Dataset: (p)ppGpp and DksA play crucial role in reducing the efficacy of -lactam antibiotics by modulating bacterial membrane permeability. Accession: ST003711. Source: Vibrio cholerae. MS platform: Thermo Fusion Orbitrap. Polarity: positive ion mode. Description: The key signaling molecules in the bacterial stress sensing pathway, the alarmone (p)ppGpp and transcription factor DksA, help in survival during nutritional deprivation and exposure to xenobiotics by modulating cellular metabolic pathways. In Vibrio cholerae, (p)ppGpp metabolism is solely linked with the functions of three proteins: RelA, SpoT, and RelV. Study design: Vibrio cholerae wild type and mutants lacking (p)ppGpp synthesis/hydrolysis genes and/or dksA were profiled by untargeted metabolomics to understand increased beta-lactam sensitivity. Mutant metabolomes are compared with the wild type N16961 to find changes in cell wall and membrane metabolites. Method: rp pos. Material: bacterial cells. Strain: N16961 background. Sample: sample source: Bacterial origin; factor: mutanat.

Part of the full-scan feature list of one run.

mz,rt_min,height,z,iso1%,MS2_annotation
437.236,7.28,5.5e4,-,-,
239.089,7.46,4.7e4,-,-,
162.991,7.55,3.4e4,-,-,
241.068,7.58,1.4e5,-,-,
87.081,7.58,1.1e5,-,-,
236.113,7.58,5.1e4,-,-,C9H18NO6+
159.065,7.58,4.7e4,-,-,
525.288,7.66,5.2e4,-,-,
182.190,7.66,4.9e4,-,-,
231.170,7.66,3.7e4,-,-,
240.202,7.69,1.1e5,1,6,
564.359,7.78,5.0e4,-,-,
197.078,7.78,4.5e4,-,-,
547.332,7.78,4.3e4,-,-,
569.314,7.78,3.9e4,-,-,
111.081,7.81,1.1e5,1,9,C7H11O+
475.326,7.81,5.4e4,-,-,
453.344,7.81,4.4e4,-,-,
199.094,7.84,1.1e5,1,7,
197.018,7.90,5.3e4,-,-,
127.035,7.90,4.0e4,-,-,
175.036,7.93,5.6e4,-,-,C6H11N2S2+
611.197,7.96,5.6e4,-,-,
558.802,7.96,4.9e4,-,-,
239.198,8.05,7.2e5,-,-,
301.169,8.05,4.8e4,1,18,
116.986,8.08,3.0e5,-,-,
487.219,8.11,5.1e5,1,25,C24H31N4O7+
288.253,8.11,5.1e4,1,22,
321.131,8.14,1.2e5,-,-,
218.211,8.14,8.3e4,-,-,
167.104,8.14,4.0e4,-,-,
693.367,8.14,3.3e4,3,98,
142.123,8.20,7.6e4,1,7,C8H16NO+
162.991,8.20,3.4e4,-,-,
241.204,8.20,3.1e4,-,-,
304.248,8.23,3.8e4,1,17,
185.115,8.26,8.9e5,1,9,
163.133,8.26,3.6e5,1,9,
107.070,8.26,7.1e4,-,-,
89.060,8.29,3.7e4,-,-,
223.130,8.32,1.4e5,1,12,
290.269,8.32,4.3e4,1,15,
151.112,8.32,3.5e4,-,-,
191.104,8.32,3.3e4,-,-,
103.075,8.34,8.8e4,-,-,
123.117,8.34,3.6e4,-,-,
211.094,8.37,1.9e5,-,-,
217.143,8.37,3.9e4,-,-,
171.149,8.37,3.7e4,-,-,
243.088,8.40,4.1e4,-,-,
217.047,8.43,1.2e5,-,-,
163.039,8.43,5.9e4,-,-,
227.125,8.43,4.3e4,-,-,
197.078,8.46,6.8e4,-,-,
141.959,8.46,3.2e4,-,-,
83.086,8.49,5.8e4,-,-,
163.075,8.49,4.8e4,-,-,
132.958,8.52,2.4e5,1,3,
134.997,8.52,1.3e5,-,-,
150.969,8.52,1.1e5,-,-,
284.228,8.55,3.5e4,-,-,
317.141,8.64,3.7e4,-,-,
213.110,8.70,6.4e6,1,10,
191.128,8.70,2.3e6,1,10,C9H19O4+
73.029,8.70,4.7e5,1,4,
208.154,8.70,4.1e5,1,11,C9H22NO4+
275.080,8.70,1.4e5,-,-,
135.065,8.70,1.3e5,-,-,
291.053,8.70,7.8e4,-,-,
229.084,8.70,7.0e4,-,-,
259.103,8.70,4.8e4,-,-,
101.096,8.70,3.4e4,-,-,
236.186,8.70,3.3e4,-,-,
139.075,8.70,3.1e4,-,-,
211.133,8.73,1.3e6,1,13,C12H19O3+
233.115,8.73,9.3e5,1,13,C12H18NaO3+
423.235,8.73,1.7e5,-,-,
271.094,8.76,1.4e5,1,14,
249.112,8.76,7.1e4,-,-,
225.110,8.76,5.1e4,-,-,
266.139,8.76,4.7e4,-,-,
203.107,8.76,3.6e4,-,-,
118.979,8.79,7.7e4,-,-,
164.985,8.82,1.1e5,-,-,
257.136,8.82,9.1e4,-,-,
261.110,8.82,4.2e4,-,-,
235.154,8.82,3.4e4,-,-,
288.253,8.85,4.3e4,-,-,
246.243,8.88,1.1e5,-,-,C14H32NO2+
237.110,8.88,5.3e4,-,-,
219.099,8.88,4.3e4,-,-,
441.298,8.88,3.4e4,-,-,
236.072,8.88,3.1e4,-,-,
197.117,8.88,3.0e4,-,-,
117.091,8.91,1.2e5,1,8,
211.169,8.91,4.5e4,-,-,
290.269,8.91,3.6e4,-,-,
750.188,8.94,8.7e4,1,42,
136.073,8.94,5.6e4,-,-,
233.151,8.96,1.0e5,-,-,
193.159,8.96,1.0e5,1,16,
227.125,8.96,9.1e4,-,-,
309.204,8.96,8.7e4,-,-,
215.125,8.96,5.5e4,-,-,
401.160,8.96,3.8e4,-,-,
207.099,8.96,3.7e4,-,-,
214.180,8.96,3.5e4,-,-,
275.089,9.05,4.4e4,-,-,
335.254,9.05,3.4e4,-,-,
221.154,9.08,6.4e4,-,-,C14H21O2+
116.986,9.11,2.7e5,-,-,
283.224,9.11,2.0e5,-,-,C15H32NaO3+
97.101,9.11,5.4e4,-,-,
193.159,9.14,1.4e5,1,15,C13H21O+
233.151,9.14,1.1e5,1,14,C13H22NaO2+
301.141,9.14,4.4e4,1,22,
245.079,9.17,7.3e5,1,14,
223.097,9.17,2.0e5,-,-,
177.055,9.17,2.0e5,-,-,
149.023,9.17,6.8e4,-,-,
441.152,9.17,3.9e4,1,26,
157.084,9.17,3.1e4,-,-,
297.240,9.20,3.7e5,1,18,C16H34NaO3+
268.154,9.20,3.5e5,-,-,
162.076,9.20,3.1e5,1,7,C6H12NO4+
273.110,9.20,3.1e5,1,14,
274.201,9.20,1.2e5,-,-,C14H28NO4+
213.146,9.20,1.1e5,-,-,
191.107,9.20,6.0e4,-,-,
213.089,9.20,4.3e4,-,-,
191.164,9.20,3.0e4,-,-,
301.105,9.23,8.8e4,-,-,
134.081,9.23,4.3e4,-,-,
209.115,9.23,3.6e4,-,-,
197.154,9.23,3.6e4,-,-,
195.102,9.23,3.5e4,-,-,
228.196,9.26,8.6e5,1,15,C13H26NO2+
282.204,9.26,6.3e5,1,15,
277.141,9.26,5.7e5,1,16,C14H22NaO4+
255.159,9.26,5.3e5,1,17,C14H23O4+
272.186,9.26,2.3e5,-,-,C14H26NO4+
250.178,9.26,1.8e5,-,-,
425.157,9.26,3.6e4,1,25,
219.136,9.26,3.5e4,-,-,
158.154,9.29,6.0e5,1,10,C9H20NO+
180.136,9.29,1.5e5,-,-,
193.120,9.29,1.3e5,-,-,C12H17O2+
247.130,9.29,1.1e5,-,-,
171.138,9.29,8.6e4,1,13,
253.084,9.29,3.3e4,-,-,
409.162,9.32,1.3e6,-,-,
404.207,9.32,1.1e6,-,-,C22H30NO6+
387.180,9.32,6.6e5,-,-,C22H27O6+
101.003,9.32,7.0e4,-,-,
221.154,9.32,5.7e4,-,-,C14H21O2+
195.138,9.32,5.4e4,-,-,
135.081,9.32,5.0e4,-,-,
223.133,9.32,4.4e4,-,-,
433.242,9.32,4.4e4,-,-,
217.120,9.32,3.7e4,-,-,
321.131,9.35,4.5e4,-,-,
616.177,9.38,3.8e5,1,39,
179.107,9.38,5.5e4,-,-,
289.141,9.38,3.6e4,-,-,
235.169,9.41,6.7e4,-,-,C15H23O2+
223.169,9.41,3.9e4,-,-,
376.260,9.44,4.7e7,1,22,C21H34N3O3+
398.242,9.44,1.7e7,1,23,
393.286,9.44,1.3e7,1,22,
773.494,9.44,9.4e6,1,47,
768.538,9.44,4.2e6,1,46,
421.317,9.44,6.9e5,1,26,
476.184,9.44,4.9e5,1,23,
449.349,9.44,4.7e5,1,27,
537.328,9.44,4.3e5,1,25,
460.212,9.44,3.2e5,1,26,
444.234,9.44,2.9e5,1,27,
414.215,9.44,1.9e5,1,28,
455.302,9.44,1.8e5,1,29,
230.248,9.44,1.6e5,-,-,
796.569,9.44,1.1e5,-,-,
456.200,9.44,1.0e5,-,-,
432.179,9.44,9.3e4,-,-,
463.328,9.44,8.9e4,-,-,
216.612,9.44,8.8e4,-,-,
672.492,9.44,7.6e4,-,-,
509.334,9.44,6.8e4,-,-,
466.229,9.44,6.4e4,-,-,
465.307,9.44,5.8e4,-,-,
658.477,9.44,4.8e4,-,-,
225.149,9.44,4.5e4,-,-,
477.202,9.44,4.0e4,-,-,
824.601,9.44,3.7e4,-,-,
762.496,9.44,3.1e4,-,-,
225.196,9.47,5.0e4,-,-,
219.159,9.50,1.6e5,-,-,C11H23O4+
241.141,9.53,4.3e5,-,-,C11H22NaO4+
311.185,9.53,2.7e5,-,-,
333.167,9.53,2.1e5,-,-,
